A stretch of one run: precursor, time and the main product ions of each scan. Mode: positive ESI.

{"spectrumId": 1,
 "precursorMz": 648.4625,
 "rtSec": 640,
 "peak_list": {"108.0902": 684,"115.0798": 375,"117.0959": 1000,"175.1377": 457,"313.2047": 342,"331.2122": 333,"389.2548": 600,"409.2677": 500,"409.7696": 398,"438.2891": 540,"438.7921": 388,"447.2950": 948,"467.3081": 475,"505.3349": 577,"563.3798": 538,"621.4150": 483,"628.7568": 518,"629.1013": 826}}

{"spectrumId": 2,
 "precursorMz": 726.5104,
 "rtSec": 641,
 "peak_list": {"117.0970": 858,"389.2535": 843,"410.2622": 725,"438.2905": 823,"447.2974": 648,"468.3018": 910,"497.3229": 685,"505.3359": 1000,"526.3430": 643,"563.3740": 643,"621.4174": 817,"679.4633": 847,"723.4847": 743,"724.9896": 997}}

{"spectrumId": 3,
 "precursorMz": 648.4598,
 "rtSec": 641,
 "peak_list": {"108.0914": 619,"115.0800": 456,"117.0961": 857,"157.1254": 410,"175.1371": 628,"186.1283": 438,"380.2495": 495,"389.2553": 491,"409.2698": 526,"438.2906": 645,"447.2940": 824,"467.3121": 696,"496.3336": 470,"505.3338": 1000,"525.3529": 443,"563.3765": 765,"621.4199": 898,"622.4218": 373}}

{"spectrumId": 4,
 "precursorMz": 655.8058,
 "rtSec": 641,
 "peak_list": {"373.2411": 608,"375.2388": 566,"380.2494": 468,"389.2532": 782,"402.2617": 670,"409.2713": 730,"431.2833": 731,"433.2805": 501,"438.2935": 652,"447.2938": 666,"460.3059": 593,"467.3129": 699,"489.3238": 659,"496.3346": 529,"518.3438": 482,"652.9333": 871,"653.1853": 903,"653.4327": 1000}}

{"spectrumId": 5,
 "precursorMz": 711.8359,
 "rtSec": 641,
 "peak_list": {"99.0854": 385,"117.0958": 582,"175.1383": 622,"389.2542": 425,"431.2808": 385,"447.2968": 644,"496.3333": 365,"504.3252": 467,"505.3297": 445,"563.3743": 369,"662.7846": 386,"663.1174": 651,"663.4522": 683,"692.1425": 414,"692.4686": 583,"709.4810": 508,"709.9896": 660,"710.2377": 1000}}

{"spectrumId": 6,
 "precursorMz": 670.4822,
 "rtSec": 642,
 "peak_list": {"419.2660": 90,"424.2744": 123,"447.2960": 107,"453.2958": 108,"467.3059": 96,"482.3181": 112,"648.1111": 541,"648.4434": 488,"648.7802": 264,"649.1146": 133,"667.4450": 666,"667.6935": 1000,"667.9445": 651,"668.1124": 120,"668.1950": 431,"668.4487": 233,"668.6957": 103,"668.7755": 90}}

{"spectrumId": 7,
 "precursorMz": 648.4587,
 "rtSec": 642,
 "peak_list": {"87.0489": 294,"108.0917": 298,"117.0956": 524,"175.1372": 343,"233.1787": 278,"331.2141": 249,"380.2505": 421,"389.2530": 671,"409.2707": 413,"438.2908": 503,"438.7944": 272,"447.2958": 1000,"467.3121": 497,"496.3318": 494,"505.3383": 697,"563.3775": 563,"621.4197": 592}}

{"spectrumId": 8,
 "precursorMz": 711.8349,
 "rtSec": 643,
 "peak_list": {"117.0953": 555,"157.1266": 423,"175.1367": 338,"389.2516": 348,"409.2706": 447,"417.2661": 573,"431.2826": 324,"446.2904": 341,"447.2944": 553,"504.3277": 325,"505.3327": 429,"563.3803": 332,"662.7881": 347,"663.4490": 320,"679.4627": 321,"692.1371": 334,"709.9861": 602,"710.2348": 1000}}

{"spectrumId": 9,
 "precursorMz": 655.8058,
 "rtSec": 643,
 "peak_list": {"117.0956": 623,"373.2419": 663,"375.2385": 642,"380.2497": 650,"389.2523": 544,"402.2627": 758,"409.2690": 909,"431.2843": 835,"433.2804": 623,"438.2914": 764,"447.2954": 862,"460.3030": 1000,"467.3112": 784,"489.3252": 786,"491.3191": 541,"505.3368": 528,"653.1853": 543,"653.4341": 588}}

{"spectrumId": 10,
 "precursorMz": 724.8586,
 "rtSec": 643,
 "peak_list": {"117.0976": 184,"175.1380": 200,"381.2410": 198,"409.2713": 200,"438.2929": 235,"447.2962": 227,"468.3015": 198,"497.3229": 199,"505.3376": 228,"555.3625": 216,"563.3782": 203,"621.4195": 229,"679.4619": 256,"721.1495": 501,"721.2439": 187,"721.4860": 1000,"721.8193": 692,"722.1564": 424}}

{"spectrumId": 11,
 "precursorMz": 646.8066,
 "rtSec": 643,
 "peak_list": {"117.0956": 527,"157.1075": 389,"175.1367": 488,"186.1284": 353,"371.2447": 375,"380.2463": 691,"389.2537": 995,"409.2698": 867,"438.2895": 814,"447.2954": 1000,"467.3112": 642,"467.8111": 315,"496.3307": 555,"505.3340": 902,"563.3774": 799,"621.4199": 825,"643.4372": 345,"643.7787": 523}}

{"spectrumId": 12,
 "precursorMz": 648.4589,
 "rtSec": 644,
 "peak_list": {"117.0953": 582,"175.1370": 467,"380.2471": 670,"389.2517": 1000,"409.2688": 615,"438.2883": 630,"447.2942": 947,"467.3109": 723,"496.3325": 560,"505.3370": 869,"525.3524": 426,"563.3765": 847,"621.4222": 837,"645.4302": 449,"645.6805": 477}}

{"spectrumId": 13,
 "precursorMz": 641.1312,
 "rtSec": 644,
 "peak_list": {"117.0947": 522,"175.1365": 291,"313.2022": 293,"351.2281": 410,"380.2489": 725,"380.7482": 327,"389.2529": 708,"409.2703": 640,"409.7737": 326,"438.2915": 1000,"438.7899": 384,"447.2924": 843,"467.3110": 676,"467.8140": 447,"496.3341": 468,"496.8354": 298,"505.3342": 481,"525.3519": 444}}

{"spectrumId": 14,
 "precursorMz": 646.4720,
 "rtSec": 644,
 "peak_list": {"117.0958": 632,"175.1365": 518,"233.1777": 408,"313.2017": 396,"380.2495": 688,"389.2548": 849,"409.2689": 804,"409.7719": 655,"438.2896": 834,"447.2950": 964,"467.3108": 689,"467.8117": 507,"496.3324": 562,"505.3371": 877,"563.3787": 803,"621.4219": 1000,"643.4376": 485,"643.7719": 438}}

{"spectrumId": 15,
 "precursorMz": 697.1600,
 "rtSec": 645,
 "peak_list": {"99.0856": 653,"117.0951": 807,"157.1250": 629,"175.1374": 621,"389.2539": 597,"395.2531": 557,"409.2689": 670,"424.2750": 720,"438.2888": 595,"447.2961": 994,"453.2996": 740,"477.3030": 581,"563.3806": 645,"648.4463": 1000,"651.4258": 595,"677.4622": 883,"677.7955": 844,"678.1359": 575}}

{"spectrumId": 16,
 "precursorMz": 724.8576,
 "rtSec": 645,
 "peak_list": {"175.1375": 219,"380.2488": 206,"381.2405": 255,"389.2522": 252,"410.2602": 214,"438.2880": 228,"439.2842": 191,"447.2957": 293,"468.3048": 245,"497.3220": 214,"505.3352": 222,"555.3645": 197,"679.4624": 183,"721.1498": 769,"721.4852": 1000,"721.8198": 608,"722.1537": 280,"722.4816": 183}}

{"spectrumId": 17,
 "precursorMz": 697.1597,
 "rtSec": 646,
 "peak_list": {"117.0965": 917,"157.1271": 484,"175.1380": 848,"331.2115": 523,"380.2490": 751,"389.2538": 646,"395.2538": 587,"409.2726": 675,"438.2930": 512,"447.2969": 686,"453.2956": 887,"505.3378": 582,"563.3787": 806,"621.4204": 975,"648.1093": 484,"648.4460": 848,"677.7925": 496,"679.4589": 1000}}

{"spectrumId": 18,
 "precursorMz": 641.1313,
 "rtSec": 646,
 "peak_list": {"117.0966": 486,"175.1379": 409,"313.2022": 331,"351.2284": 348,"380.2492": 665,"380.7521": 277,"389.2553": 729,"409.2694": 862,"409.7719": 353,"438.2913": 1000,"438.7925": 420,"447.2951": 641,"467.3116": 850,"467.8130": 442,"496.3335": 540,"496.8347": 255,"505.3370": 499,"525.3530": 421}}

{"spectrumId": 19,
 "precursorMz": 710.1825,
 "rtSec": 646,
 "peak_list": {"117.0959": 447,"380.2478": 395,"389.2546": 423,"417.2691": 428,"438.2888": 430,"447.2961": 472,"475.3104": 511,"504.3276": 479,"505.3312": 509,"533.3488": 406,"563.3779": 421,"621.4170": 465,"679.4592": 495,"695.4556": 399,"706.4719": 547,"706.8128": 1000,"707.1458": 789,"707.4794": 613}}

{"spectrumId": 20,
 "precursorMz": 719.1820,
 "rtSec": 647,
 "peak_list": {"381.2374": 95,"389.2553": 82,"409.2704": 77,"439.2820": 93,"467.3125": 75,"468.3013": 83,"526.3496": 100,"555.3674": 77,"662.7866": 128,"663.1198": 125,"663.4507": 97,"696.8089": 822,"697.1451": 1000,"697.4775": 576,"697.8120": 320,"698.1485": 110,"716.8072": 83,"717.1480": 102}}

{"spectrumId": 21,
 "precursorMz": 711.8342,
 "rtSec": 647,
 "peak_list": {"117.0968": 671,"380.2501": 735,"388.2445": 618,"389.2537": 860,"438.2874": 744,"447.2972": 1000,"467.3149": 700,"475.3091": 721,"504.3324": 760,"505.3350": 967,"533.3514": 669,"563.3810": 709,"621.4199": 977,"679.4612": 820,"710.2391": 817}}

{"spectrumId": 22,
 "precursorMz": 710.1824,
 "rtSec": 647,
 "peak_list": {"175.1378": 326,"380.2516": 289,"388.2495": 323,"389.2531": 363,"417.2681": 375,"438.2924": 313,"446.2899": 463,"447.2958": 445,"467.3127": 407,"475.3048": 318,"504.3307": 373,"505.3338": 498,"563.3789": 326,"679.4657": 363,"706.4808": 506,"706.8120": 1000,"707.1466": 699,"707.4808": 457}}

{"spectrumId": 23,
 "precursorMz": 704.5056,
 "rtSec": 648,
 "peak_list": {"117.0961": 297,"380.2501": 425,"388.2488": 396,"389.2502": 404,"409.2688": 380,"417.2672": 530,"438.2887": 335,"438.7960": 345,"446.2889": 648,"447.2939": 401,"467.3106": 375,"475.3102": 610,"504.3288": 397,"505.3370": 288,"648.1080": 826,"648.4435": 1000,"648.7837": 555,"702.4622": 316}}

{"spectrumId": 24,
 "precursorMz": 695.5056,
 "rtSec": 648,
 "peak_list": {"117.0957": 607,"157.1268": 455,"175.1377": 614,"389.2555": 589,"395.2555": 627,"409.2701": 448,"438.2937": 589,"447.2968": 900,"453.2956": 458,"505.3368": 532,"563.3810": 448,"621.4199": 614,"648.4421": 466,"651.4299": 516,"679.4631": 556,"692.1423": 614,"692.4738": 1000,"692.8150": 535}}

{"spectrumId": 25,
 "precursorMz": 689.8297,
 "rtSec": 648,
 "peak_list": {"117.0953": 610,"175.1360": 582,"380.2477": 993,"389.2536": 761,"395.2549": 657,"409.2702": 904,"419.2665": 663,"424.2769": 1000,"438.2947": 684,"447.2964": 871,"453.2996": 884,"467.3114": 754,"482.3188": 896,"496.3321": 612,"511.3395": 661,"540.3593": 612,"648.1086": 674,"648.4464": 814}}

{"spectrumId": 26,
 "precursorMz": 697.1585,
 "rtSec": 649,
 "peak_list": {"117.0956": 845,"389.2544": 900,"409.2689": 765,"419.2640": 812,"424.2733": 923,"438.2911": 847,"447.2945": 1000,"453.2975": 966,"482.3183": 904,"496.3321": 742,"505.3362": 879,"511.3390": 670,"563.3799": 787,"621.4235": 654,"679.4617": 863}}

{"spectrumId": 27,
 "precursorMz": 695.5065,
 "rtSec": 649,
 "peak_list": {"117.0954": 780,"395.2533": 777,"409.2730": 745,"419.2624": 612,"424.2765": 775,"438.2929": 748,"447.2929": 1000,"453.2968": 851,"467.3075": 750,"477.3077": 595,"482.3208": 752,"505.3356": 633,"511.3389": 720,"621.4170": 821,"648.1097": 699,"679.4620": 750,"692.1397": 629,"692.4715": 922}}

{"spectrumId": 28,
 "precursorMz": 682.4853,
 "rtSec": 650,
 "peak_list": {"117.0958": 357,"157.1272": 226,"175.1373": 472,"233.1804": 238,"389.2549": 286,"447.2952": 428,"467.3113": 228,"489.3218": 272,"505.3369": 277,"662.7891": 606,"663.1210": 562,"663.4552": 270,"678.9474": 850,"679.1985": 558,"679.4572": 1000,"680.4676": 725,"680.7169": 580,"680.9705": 423}}

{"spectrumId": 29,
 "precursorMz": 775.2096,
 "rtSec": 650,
 "peak_list": {"117.0944": 470,"186.1301": 563,"380.2502": 496,"409.2680": 865,"438.2900": 712,"447.2943": 544,"467.3122": 706,"467.8125": 522,"496.8427": 561,"505.3380": 528,"512.3259": 510,"519.3357": 456,"525.3603": 647,"621.4208": 458,"696.8093": 1000,"697.1469": 887,"697.4797": 835,"760.1804": 926}}

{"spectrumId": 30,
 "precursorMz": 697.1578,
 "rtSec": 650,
 "peak_list": {"395.2539": 786,"419.2609": 632,"424.2735": 670,"438.2904": 743,"447.2953": 1000,"453.2973": 873,"482.3159": 897,"505.3363": 718,"563.3768": 663,"621.4251": 706,"679.4630": 760}}

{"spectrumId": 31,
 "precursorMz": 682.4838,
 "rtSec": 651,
 "peak_list": {"108.0902": 456,"117.0959": 532,"175.1376": 413,"389.2534": 467,"431.2818": 556,"433.2780": 359,"447.2979": 462,"505.3386": 414,"563.3774": 460,"621.4207": 415,"662.7840": 495,"663.1198": 451,"678.9575": 953,"679.2012": 526,"679.4611": 1000,"680.4691": 780,"680.7197": 610,"680.9714": 450}}

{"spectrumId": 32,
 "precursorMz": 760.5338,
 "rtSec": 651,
 "peak_list": {"99.0846": 642,"233.1795": 599,"403.2526": 685,"432.2726": 685,"438.2916": 883,"447.2932": 982,"482.3167": 662,"490.3122": 731,"491.3171": 673,"679.4592": 738,"696.8052": 660,"697.1441": 868,"697.4824": 660,"711.4871": 627,"711.8168": 1000,"758.0201": 746,"758.2580": 853,"758.5213": 579}}

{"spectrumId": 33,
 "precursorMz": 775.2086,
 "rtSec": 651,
 "peak_list": {"117.0953": 812,"175.1388": 657,"389.2520": 688,"409.2731": 927,"438.2979": 715,"447.2928": 494,"454.2811": 440,"467.3167": 603,"496.3336": 450,"525.3531": 608,"679.4570": 440,"696.8128": 1000,"697.1477": 698,"697.4768": 907,"745.5036": 519,"746.1732": 446,"760.1818": 694,"760.5119": 808}}

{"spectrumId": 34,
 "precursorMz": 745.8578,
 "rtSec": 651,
 "peak_list": {"117.0959": 426,"157.1275": 283,"255.1610": 275,"417.2628": 272,"439.2837": 316,"453.2978": 684,"505.3328": 289,"511.3356": 330,"682.4657": 396,"696.8029": 789,"697.1398": 1000,"697.4774": 939,"698.1531": 289,"709.4831": 307,"726.1598": 465,"726.4966": 868,"726.8307": 457,"742.1624": 338}}

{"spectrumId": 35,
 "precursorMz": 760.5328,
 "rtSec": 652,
 "peak_list": {"99.0863": 635,"117.0948": 1000,"151.0907": 597,"175.1352": 739,"389.2549": 780,"403.2530": 830,"409.2662": 612,"461.2892": 711,"467.3097": 616,"490.3140": 852,"682.4658": 842,"696.8118": 701,"697.1403": 780,"711.8193": 635,"737.4980": 718,"745.5135": 593,"745.8415": 794,"757.5165": 894}}

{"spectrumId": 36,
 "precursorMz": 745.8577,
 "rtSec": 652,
 "peak_list": {"99.0849": 445,"117.0953": 524,"175.1352": 455,"381.2411": 389,"475.3027": 410,"482.3156": 451,"497.8247": 385,"511.3343": 471,"540.3589": 453,"613.4061": 410,"679.4594": 389,"682.4661": 393,"696.8098": 1000,"697.1343": 895,"697.4750": 736,"726.1705": 379,"726.4899": 785,"726.8278": 668}}

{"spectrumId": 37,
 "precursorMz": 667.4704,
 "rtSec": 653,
 "peak_list": {"108.0906": 234,"115.0795": 133,"175.1346": 158,"389.2502": 172,"409.2686": 150,"438.2914": 145,"447.2958": 199,"467.3170": 216,"505.3392": 211,"563.3713": 166,"621.4169": 134,"648.1108": 892,"648.4447": 1000,"648.7760": 539,"649.1149": 209,"663.7827": 145,"664.1204": 269,"664.4506": 130}}

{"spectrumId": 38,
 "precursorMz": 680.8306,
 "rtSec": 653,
 "peak_list": {"117.0956": 194,"389.2523": 199,"438.2901": 181,"447.2921": 208,"460.3053": 205,"505.3356": 181,"621.4205": 202,"665.4416": 166,"677.4572": 680,"677.7061": 1000,"677.7935": 254,"677.9572": 694,"678.1293": 178,"678.2109": 496,"678.4549": 524,"678.7018": 408,"678.9468": 310,"679.2004": 242}}

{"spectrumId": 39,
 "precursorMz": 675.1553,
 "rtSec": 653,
 "peak_list": {"117.0948": 574,"373.2440": 562,"375.2380": 468,"380.2475": 702,"389.2538": 626,"402.2625": 856,"409.2691": 735,"431.2826": 652,"433.2777": 686,"438.2920": 529,"438.7900": 406,"447.2973": 763,"460.3040": 813,"467.3115": 711,"467.8136": 482,"489.3230": 1000,"491.3185": 467,"496.3296": 491}}

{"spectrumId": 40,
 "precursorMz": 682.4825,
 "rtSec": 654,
 "peak_list": {"117.0958": 542,"373.2414": 616,"402.2614": 570,"409.2690": 634,"431.2787": 811,"438.2899": 561,"447.2959": 614,"460.3039": 736,"467.3089": 758,"505.3356": 552,"563.3777": 517,"621.4184": 603,"665.4475": 690,"678.9512": 522,"679.4615": 1000,"680.4625": 666}}

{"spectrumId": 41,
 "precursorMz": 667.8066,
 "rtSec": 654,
 "peak_list": {"115.0804": 328,"117.0939": 588,"175.1362": 352,"380.2484": 374,"389.2533": 463,"409.2692": 477,"438.2917": 504,"447.2934": 902,"467.3103": 561,"496.3289": 441,"505.3374": 457,"563.3781": 469,"621.4187": 560,"622.4224": 272,"648.1115": 942,"648.4453": 1000,"648.7810": 516,"665.4273": 354}}

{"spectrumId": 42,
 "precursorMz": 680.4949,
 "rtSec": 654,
 "peak_list": {"117.0952": 188,"389.2536": 211,"431.2808": 222,"433.2780": 219,"438.2902": 264,"447.2935": 225,"460.3068": 219,"467.3130": 256,"489.3241": 198,"505.3354": 230,"621.4169": 188,"677.4578": 1000,"677.7100": 929,"677.9595": 793,"678.2109": 412,"678.4573": 515,"678.7001": 303,"678.9501": 251}}

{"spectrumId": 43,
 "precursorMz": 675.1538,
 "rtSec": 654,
 "peak_list": {"117.0959": 679,"373.2399": 842,"375.2373": 580,"380.2487": 1000,"389.2545": 531,"402.2611": 962,"409.2704": 639,"431.2837": 892,"431.7856": 516,"433.2800": 833,"438.2880": 979,"447.2945": 788,"460.3045": 976,"467.3130": 750,"489.3226": 843,"489.8253": 599,"496.3309": 534,"505.3355": 515}}

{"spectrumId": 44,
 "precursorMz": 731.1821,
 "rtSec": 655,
 "peak_list": {"132.1060": 341,"157.1259": 284,"388.2471": 316,"409.2781": 290,"446.2907": 301,"460.3042": 256,"467.3100": 310,"482.3205": 307,"682.1283": 585,"682.4628": 1000,"682.7991": 444,"711.4837": 441,"711.8178": 360,"712.1486": 591,"727.5005": 341,"727.8358": 290,"728.2571": 373,"728.4899": 472}}

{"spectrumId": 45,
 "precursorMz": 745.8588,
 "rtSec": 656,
 "peak_list": {"117.0956": 845,"409.2705": 668,"438.2948": 651,"439.2800": 772,"446.2884": 610,"447.2954": 906,"467.3082": 683,"468.3008": 631,"475.3078": 603,"497.3224": 685,"526.3425": 712,"555.3689": 703,"621.4189": 728,"679.4600": 818,"682.4619": 660,"737.5007": 1000,"739.4755": 622}}

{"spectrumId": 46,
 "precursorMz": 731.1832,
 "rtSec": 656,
 "peak_list": {"117.0948": 870,"389.2502": 467,"405.2484": 502,"438.2889": 448,"446.2893": 701,"453.2909": 437,"475.3047": 585,"496.3302": 441,"504.3293": 604,"505.3287": 564,"533.3527": 483,"563.3787": 630,"621.4182": 446,"682.1381": 797,"682.4665": 1000,"682.8028": 884,"711.4832": 580,"711.8160": 609}}

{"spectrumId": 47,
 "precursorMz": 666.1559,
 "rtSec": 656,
 "peak_list": {"117.0956": 354,"175.1371": 464,"380.2498": 455,"389.2520": 539,"409.2702": 673,"409.7707": 321,"438.2917": 730,"447.2934": 756,"467.3100": 443,"467.8151": 356,"496.3309": 455,"505.3336": 712,"563.3763": 567,"621.4202": 763,"662.7838": 747,"662.9553": 355,"663.1205": 1000,"663.4515": 908}}

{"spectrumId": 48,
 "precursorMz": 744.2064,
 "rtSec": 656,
 "peak_list": {"175.1363": 281,"186.1290": 309,"409.2698": 320,"438.2883": 329,"439.2784": 453,"447.2953": 375,"468.3001": 398,"497.3221": 291,"505.3315": 390,"621.4211": 279,"679.4703": 317,"682.1332": 290,"697.1402": 283,"739.4792": 286,"740.4946": 732,"740.8319": 1000,"741.1640": 756,"741.5010": 619}}

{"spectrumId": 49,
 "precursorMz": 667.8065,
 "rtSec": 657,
 "peak_list": {"117.0959": 678,"313.2015": 452,"351.2291": 407,"380.2503": 842,"389.2550": 842,"409.2714": 735,"438.2902": 787,"447.2955": 1000,"467.3100": 644,"467.8151": 511,"496.3324": 647,"505.3332": 812,"525.3536": 522,"554.3746": 439,"563.3782": 900,"621.4186": 854}}

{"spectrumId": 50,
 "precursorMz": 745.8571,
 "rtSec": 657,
 "peak_list": {"99.0861": 589,"117.0964": 666,"175.1370": 770,"186.1281": 693,"389.2514": 820,"409.2709": 568,"439.2820": 1000,"447.2927": 839,"467.3127": 613,"468.2997": 911,"497.3281": 693,"526.3443": 647,"555.3630": 579,"679.4585": 721,"681.4481": 659,"682.4678": 673,"730.8326": 669,"731.1675": 666}}

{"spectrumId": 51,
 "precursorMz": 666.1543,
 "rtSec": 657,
 "peak_list": {"117.0958": 584,"351.2277": 404,"380.2505": 591,"389.2539": 683,"409.2718": 904,"438.2906": 803,"438.7936": 402,"447.2953": 1000,"467.3130": 700,"496.3329": 657,"496.8334": 387,"505.3372": 911,"525.3550": 484,"563.3774": 716,"621.4191": 623,"662.7841": 445,"663.1185": 578,"663.4544": 723}}

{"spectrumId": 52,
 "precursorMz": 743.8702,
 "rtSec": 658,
 "peak_list": {"117.0961": 280,"175.1363": 322,"389.2554": 259,"391.2338": 337,"410.2630": 375,"438.2867": 356,"447.2965": 268,"467.3089": 255,"526.3439": 331,"563.3831": 340,"667.4563": 300,"682.4682": 332,"737.5043": 279,"740.1608": 488,"740.4996": 943,"740.8337": 1000,"741.1655": 710,"741.4991": 417}}

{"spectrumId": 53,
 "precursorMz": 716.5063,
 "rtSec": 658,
 "peak_list": {"117.0934": 237,"175.1387": 335,"409.2726": 235,"424.2763": 248,"505.3404": 221,"667.4553": 509,"667.7925": 549,"668.1251": 446,"679.4551": 225,"696.8078": 719,"697.1426": 715,"697.4782": 560,"697.8157": 282,"713.9852": 677,"714.2328": 1000,"714.4916": 580,"714.7409": 667,"714.9768": 628}}

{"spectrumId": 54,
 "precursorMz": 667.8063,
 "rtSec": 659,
 "peak_list": {"117.0955": 478,"380.2490": 657,"389.2534": 801,"409.2706": 890,"438.2904": 950,"438.7939": 455,"447.2943": 847,"467.3125": 861,"496.3333": 630,"505.3369": 757,"525.3553": 503,"563.3784": 710,"621.4182": 1000}}

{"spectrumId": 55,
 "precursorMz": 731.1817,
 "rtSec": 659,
 "peak_list": {"117.0951": 711,"380.2485": 585,"409.2715": 907,"417.2657": 583,"438.2892": 658,"446.2872": 938,"447.2968": 778,"467.3149": 664,"475.3097": 1000,"504.3329": 813,"505.3318": 729,"621.4210": 640,"679.4611": 674,"682.4623": 557}}

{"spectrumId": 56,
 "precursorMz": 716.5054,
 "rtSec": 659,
 "peak_list": {"175.1374": 290,"395.2579": 301,"424.2748": 360,"438.2962": 304,"447.2936": 370,"467.3117": 430,"667.4603": 403,"667.7959": 649,"668.1246": 331,"679.4628": 294,"696.8107": 551,"697.1462": 483,"697.4749": 307,"713.9805": 643,"714.2321": 1000,"714.4839": 795,"714.7374": 729,"714.9754": 418}}

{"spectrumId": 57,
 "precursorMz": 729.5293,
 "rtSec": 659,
 "peak_list": {"117.0957": 431,"388.2442": 377,"389.2528": 425,"417.2699": 378,"438.2993": 295,"447.2952": 482,"475.3080": 397,"496.3363": 458,"504.3283": 337,"505.3391": 500,"621.4197": 295,"679.4615": 294,"682.1300": 323,"682.4709": 350,"725.8329": 465,"726.1626": 708,"726.4890": 1000,"726.8296": 338}}

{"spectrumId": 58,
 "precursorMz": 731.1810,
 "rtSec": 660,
 "peak_list": {"117.0947": 762,"175.1371": 656,"388.2495": 642,"389.2545": 648,"409.2708": 851,"417.2648": 772,"438.2888": 712,"446.2883": 872,"447.2984": 975,"475.3089": 1000,"504.3328": 704,"505.3389": 730,"563.3787": 897,"621.4214": 716,"667.4584": 816,"667.7935": 749,"679.4686": 950}}

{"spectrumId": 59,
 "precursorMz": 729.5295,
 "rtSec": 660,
 "peak_list": {"117.0954": 491,"175.1386": 489,"388.2458": 512,"409.2706": 468,"417.2650": 559,"438.2930": 624,"447.2929": 761,"467.3145": 397,"475.3104": 535,"496.3285": 482,"504.3293": 624,"563.3795": 422,"667.7902": 428,"679.4628": 524,"682.4698": 402,"725.8213": 516,"726.1574": 1000,"726.4924": 978}}

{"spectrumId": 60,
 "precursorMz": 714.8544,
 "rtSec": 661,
 "peak_list": {"117.0941": 351,"389.2511": 293,"419.2632": 341,"424.2776": 488,"438.2934": 314,"447.2953": 372,"453.2959": 527,"482.3180": 501,"505.3357": 348,"667.4604": 959,"667.7947": 966,"668.1282": 817,"679.4625": 377,"709.4714": 344,"711.4879": 597,"711.8197": 1000,"712.1549": 589,"712.4879": 591}}

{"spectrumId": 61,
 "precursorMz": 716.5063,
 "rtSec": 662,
 "peak_list": {"380.2536": 471,"409.2690": 486,"419.2640": 500,"424.2716": 473,"438.2916": 506,"447.2941": 640,"453.2938": 464,"505.3355": 475,"511.3355": 439,"667.4614": 553,"667.7933": 745,"668.1244": 555,"679.4629": 498,"713.9885": 570,"714.2363": 1000,"714.4872": 782,"714.7339": 436,"714.9850": 794}}

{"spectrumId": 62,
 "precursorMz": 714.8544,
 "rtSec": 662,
 "peak_list": {"117.0961": 431,"175.1376": 453,"395.2516": 433,"409.2725": 389,"424.2751": 732,"447.2962": 570,"453.2953": 390,"482.3215": 462,"496.3314": 392,"505.3376": 432,"511.3401": 537,"621.4159": 398,"667.4529": 664,"667.7917": 832,"668.1268": 692,"709.4770": 457,"711.8221": 1000,"712.1510": 571}}

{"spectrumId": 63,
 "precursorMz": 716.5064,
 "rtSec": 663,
 "peak_list": {"117.0961": 386,"409.2715": 453,"424.2766": 503,"453.2950": 525,"467.3130": 536,"482.3157": 408,"511.3377": 499,"540.3595": 382,"563.3777": 417,"667.4603": 420,"667.7963": 450,"668.1268": 393,"679.4633": 467,"713.9844": 527,"714.2373": 799,"714.4880": 1000,"714.7347": 482,"714.9905": 375}}

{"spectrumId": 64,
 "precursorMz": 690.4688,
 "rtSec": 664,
 "peak_list": {"667.4585": 660,"667.7930": 1000,"668.1285": 611,"668.4636": 210,"668.7939": 101,"686.8054": 183,"687.1427": 328,"687.4751": 253,"687.8050": 120,"688.1444": 61,"688.2217": 56,"688.4694": 66,"688.7189": 63}}

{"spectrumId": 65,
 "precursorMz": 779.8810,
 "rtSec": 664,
 "peak_list": {"99.0855": 352,"351.2355": 314,"468.2990": 359,"496.3344": 342,"497.3215": 417,"504.3290": 399,"505.3447": 332,"519.3265": 324,"667.4645": 786,"667.7914": 683,"668.1284": 404,"701.8163": 407,"716.1538": 1000,"716.4850": 965,"716.8228": 367,"730.8322": 664,"731.1698": 910,"731.5070": 651}}

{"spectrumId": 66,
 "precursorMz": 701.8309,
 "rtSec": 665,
 "peak_list": {"132.1059": 361,"175.1365": 339,"373.2411": 308,"402.2603": 395,"409.2670": 357,"438.2910": 460,"447.2951": 408,"489.3188": 365,"563.3786": 311,"621.4203": 288,"679.4608": 415,"682.1356": 672,"682.2089": 316,"682.4660": 514,"698.9733": 749,"699.2284": 1000,"699.4785": 769,"699.7280": 494}}

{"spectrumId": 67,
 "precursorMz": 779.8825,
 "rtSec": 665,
 "peak_list": {"424.2693": 374,"438.2912": 484,"460.2987": 360,"482.8180": 414,"496.3283": 379,"497.3169": 398,"519.3264": 468,"667.4604": 597,"667.7962": 984,"701.4865": 465,"701.8070": 463,"716.1596": 1000,"716.4872": 549,"716.8228": 473,"717.1613": 543,"730.8400": 739,"731.1655": 804,"731.5062": 425}}

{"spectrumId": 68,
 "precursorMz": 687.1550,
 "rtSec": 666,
 "peak_list": {"117.0972": 37,"409.2693": 58,"438.2962": 47,"447.3045": 47,"496.3298": 47,"505.3363": 48,"667.4583": 944,"667.7934": 1000,"668.1263": 583,"668.4619": 323,"668.7991": 86,"671.1959": 74,"671.4291": 39,"679.4568": 60,"683.1403": 39,"683.4667": 82,"683.8041": 92,"685.4585": 40}}

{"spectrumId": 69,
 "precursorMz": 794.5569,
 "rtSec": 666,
 "peak_list": {"87.0493": 263,"117.0947": 368,"409.2632": 456,"454.2853": 296,"467.3123": 340,"483.3008": 360,"525.3600": 285,"599.3946": 265,"679.4626": 362,"701.4896": 333,"702.4763": 316,"716.1584": 551,"716.4932": 1000,"716.8204": 301,"764.8550": 386,"765.1882": 417,"779.5276": 292,"779.8585": 395}}

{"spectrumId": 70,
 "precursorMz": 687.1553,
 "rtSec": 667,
 "peak_list": {"389.2554": 90,"409.2663": 61,"438.2889": 79,"447.2956": 85,"496.3331": 88,"505.3350": 58,"563.3798": 70,"621.4118": 89,"667.4594": 1000,"667.7934": 918,"668.1254": 516,"668.4622": 277,"668.7980": 98,"670.9354": 64,"671.1967": 77,"679.4608": 80,"683.4771": 63,"683.8012": 60}}

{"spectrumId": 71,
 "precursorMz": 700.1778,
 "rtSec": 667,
 "peak_list": {"117.0957": 480,"175.1366": 437,"389.2539": 447,"402.2647": 436,"409.2700": 658,"431.2816": 610,"438.2891": 676,"447.2990": 582,"460.3033": 469,"467.3086": 438,"489.3256": 451,"505.3325": 435,"621.4202": 484,"696.7166": 565,"696.8106": 573,"696.9653": 688,"697.1451": 1000,"697.4841": 946}}

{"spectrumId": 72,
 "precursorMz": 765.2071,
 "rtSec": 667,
 "peak_list": {"99.0860": 210,"424.2778": 255,"482.3114": 303,"584.3817": 264,"621.4205": 213,"667.7835": 297,"668.1377": 272,"701.4753": 452,"701.8184": 292,"716.1569": 641,"716.4937": 1000,"716.8227": 447,"739.4776": 309,"745.5056": 444,"745.8394": 408,"746.1732": 355,"762.0181": 323,"762.2625": 212}}

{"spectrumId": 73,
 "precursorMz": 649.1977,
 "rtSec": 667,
 "peak_list": {"108.0908": 340,"115.0823": 245,"117.0910": 205,"133.0909": 213,"157.1088": 225,"255.1637": 220,"371.2382": 262,"417.2675": 340,"431.2811": 281,"438.2885": 284,"482.8222": 240,"497.3219": 230,"505.3315": 227,"621.4061": 262,"646.4124": 208,"646.4670": 340,"646.9669": 338,"647.4421": 1000}}

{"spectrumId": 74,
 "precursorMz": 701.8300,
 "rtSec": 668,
 "peak_list": {"117.0963": 832,"373.2417": 687,"409.2682": 730,"431.2849": 1000,"438.2887": 857,"447.2942": 889,"460.3075": 624,"467.3144": 697,"496.3327": 633,"505.3384": 633,"518.3481": 738,"563.3748": 687,"621.4247": 600,"665.4502": 668,"679.4633": 735,"698.9739": 650,"699.2255": 963,"699.4809": 988}}

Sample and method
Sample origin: Mus musculus
Mass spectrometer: impact
Preparation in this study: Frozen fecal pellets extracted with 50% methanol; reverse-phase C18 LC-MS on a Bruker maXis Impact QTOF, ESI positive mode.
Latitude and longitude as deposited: 32.84 N, 117.26 W
Extract: 50% methanol
Infection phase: post
Treatment: Trypanosoma cruzi infection (CL+Luc)
Method: LC-MS C18 positive ESI, maXis Impact
Time: day 24 post-infection
Health: Chagas disease (infected)
Material: feces
Accession: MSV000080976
